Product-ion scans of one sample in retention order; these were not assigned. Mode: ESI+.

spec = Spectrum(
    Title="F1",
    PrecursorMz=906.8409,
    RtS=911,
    mz=np.array([59.063, 100.113, 577.510, 579.531, 604.534, 605.544, 606.543, 607.560, 633.590, 889.818, 903.920, 906.835]),
    RelativeIntensity=np.array([2, 2, 1, 1, 1, 29, 1, 12, 1, 1, 1, 100])
)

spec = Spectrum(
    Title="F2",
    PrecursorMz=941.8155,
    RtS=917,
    mz=np.array([59.063, 301.213, 591.501, 619.530, 672.746, 747.501, 747.579, 854.580, 856.478, 856.519, 856.549, 856.744, 858.755, 859.758, 871.800, 881.571, 881.601, 881.755, 882.522, 883.766, 897.746, 941.824]),
    RelativeIntensity=np.array([5, 2, 1, 4, 1, 1, 2, 2, 1, 2, 1, 1, 2, 21, 1, 1, 2, 2, 1, 23, 5, 100])
)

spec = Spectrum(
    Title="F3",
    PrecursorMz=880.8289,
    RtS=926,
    mz=np.array([551.499, 579.531, 593.549, 607.562, 880.826]),
    RelativeIntensity=np.array([1, 87, 1, 45, 100])
)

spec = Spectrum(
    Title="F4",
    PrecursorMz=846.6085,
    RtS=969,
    mz=np.array([184.073, 352.284, 547.471, 549.487, 573.484, 575.501, 601.509, 661.610, 788.608, 846.617]),
    RelativeIntensity=np.array([2, 1, 4, 5, 4, 9, 1, 100, 2, 68])
)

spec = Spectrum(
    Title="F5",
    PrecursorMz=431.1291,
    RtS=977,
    mz=np.array([116.968, 134.978, 152.989, 195.036, 237.083]),
    RelativeIntensity=np.array([17, 3, 1, 71, 100])
)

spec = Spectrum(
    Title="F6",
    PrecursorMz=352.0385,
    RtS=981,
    mz=np.array([59.062, 146.873, 148.888, 187.988, 190.933, 195.035, 232.056, 232.982, 233.985, 237.087, 250.996, 270.001, 279.085, 291.951, 292.017, 293.003, 293.097, 310.982, 311.015, 335.141, 335.299, 352.043]),
    RelativeIntensity=np.array([3, 22, 25, 2, 4, 5, 3, 100, 2, 4, 16, 3, 2, 2, 5, 70, 2, 2, 7, 3, 3, 19])
)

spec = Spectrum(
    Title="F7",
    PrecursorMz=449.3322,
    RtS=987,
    mz=np.array([59.062, 116.967, 195.035, 196.040, 197.043, 239.002, 254.987, 255.095, 263.017, 272.975, 293.004, 318.990, 344.969, 345.017, 361.034, 368.337, 388.945, 388.989, 389.020, 391.062, 414.345, 449.338]),
    RelativeIntensity=np.array([94, 4, 30, 6, 6, 4, 3, 5, 4, 5, 3, 4, 4, 4, 10, 9, 12, 5, 3, 3, 4, 100])
)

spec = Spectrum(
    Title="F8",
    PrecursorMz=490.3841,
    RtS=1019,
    mz=np.array([55.058, 59.061, 83.085, 100.113, 116.968, 117.970, 134.978, 195.036, 196.039, 217.020, 237.082, 238.086, 295.131, 296.141, 342.003, 430.101, 432.101, 432.121, 455.340, 473.307, 473.353, 490.385]),
    RelativeIntensity=np.array([3, 3, 4, 81, 10, 1, 2, 56, 30, 3, 70, 90, 8, 19, 3, 2, 6, 13, 10, 4, 4, 100])
)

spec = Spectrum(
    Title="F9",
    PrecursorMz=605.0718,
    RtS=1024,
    mz=np.array([217.017, 393.032, 411.045, 587.052, 605.074]),
    RelativeIntensity=np.array([100, 1, 84, 1, 11])
)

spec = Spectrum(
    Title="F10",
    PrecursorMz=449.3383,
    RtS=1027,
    mz=np.array([59.063, 116.968, 195.034, 196.038, 197.039, 232.982, 239.001, 253.090, 255.096, 272.971, 293.006, 300.988, 359.205, 361.030, 368.342, 386.345, 388.936, 388.985, 405.001, 405.031, 414.337, 449.337]),
    RelativeIntensity=np.array([79, 4, 21, 6, 3, 5, 5, 3, 4, 4, 3, 3, 3, 7, 7, 4, 5, 5, 2, 5, 3, 100])
)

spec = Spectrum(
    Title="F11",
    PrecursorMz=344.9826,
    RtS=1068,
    mz=np.array([59.063, 104.993, 105.028, 180.979, 181.015, 196.961, 199.024, 222.905, 225.006, 225.045, 240.939, 241.005, 241.031, 241.073, 262.981, 263.016, 263.051, 284.974, 285.071, 326.832, 328.080, 344.984]),
    RelativeIntensity=np.array([2, 25, 1, 8, 32, 2, 6, 2, 4, 1, 2, 2, 2, 4, 100, 8, 3, 3, 2, 2, 16, 85])
)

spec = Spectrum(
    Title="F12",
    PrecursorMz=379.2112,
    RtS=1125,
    mz=np.array([98.976, 149.024, 154.932, 172.944, 196.943, 198.957, 214.954, 216.949, 232.966, 256.965, 256.998, 257.969, 258.941, 258.965, 259.963, 260.955, 274.969, 275.014, 276.964, 280.093, 318.967, 319.003]),
    RelativeIntensity=np.array([4, 6, 11, 5, 12, 4, 100, 5, 7, 30, 14, 6, 7, 32, 2, 4, 3, 8, 4, 4, 4, 10])
)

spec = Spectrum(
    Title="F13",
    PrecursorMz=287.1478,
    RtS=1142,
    mz=np.array([59.063, 69.040, 106.966, 113.061, 116.975, 122.991, 139.009, 142.130, 150.954, 166.988, 167.019, 182.974, 184.165, 214.953, 227.018, 234.187, 252.198, 252.213, 252.239, 270.201, 270.219, 270.250]),
    RelativeIntensity=np.array([29, 10, 56, 100, 16, 20, 15, 17, 13, 76, 35, 22, 12, 18, 32, 11, 54, 21, 28, 13, 37, 62])
)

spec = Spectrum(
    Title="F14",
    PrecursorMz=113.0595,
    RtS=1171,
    mz=np.array([54.041, 56.053, 56.968, 59.063, 67.060, 69.036, 69.046, 70.066, 70.948, 71.060, 71.940, 81.054, 84.091, 95.023, 95.060, 95.926, 96.079, 113.060]),
    RelativeIntensity=np.array([2, 5, 18, 3, 16, 25, 24, 22, 6, 8, 6, 2, 7, 12, 28, 5, 9, 100])
)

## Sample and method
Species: Mus musculus
Method: QTOF positive mode
Genotype: ob/+ heterozygote
Strain: BTBR
Material: sciatic nerve
Time: 36 weeks of age
Treatment: high-fat diet (54% kcal lard)
Title: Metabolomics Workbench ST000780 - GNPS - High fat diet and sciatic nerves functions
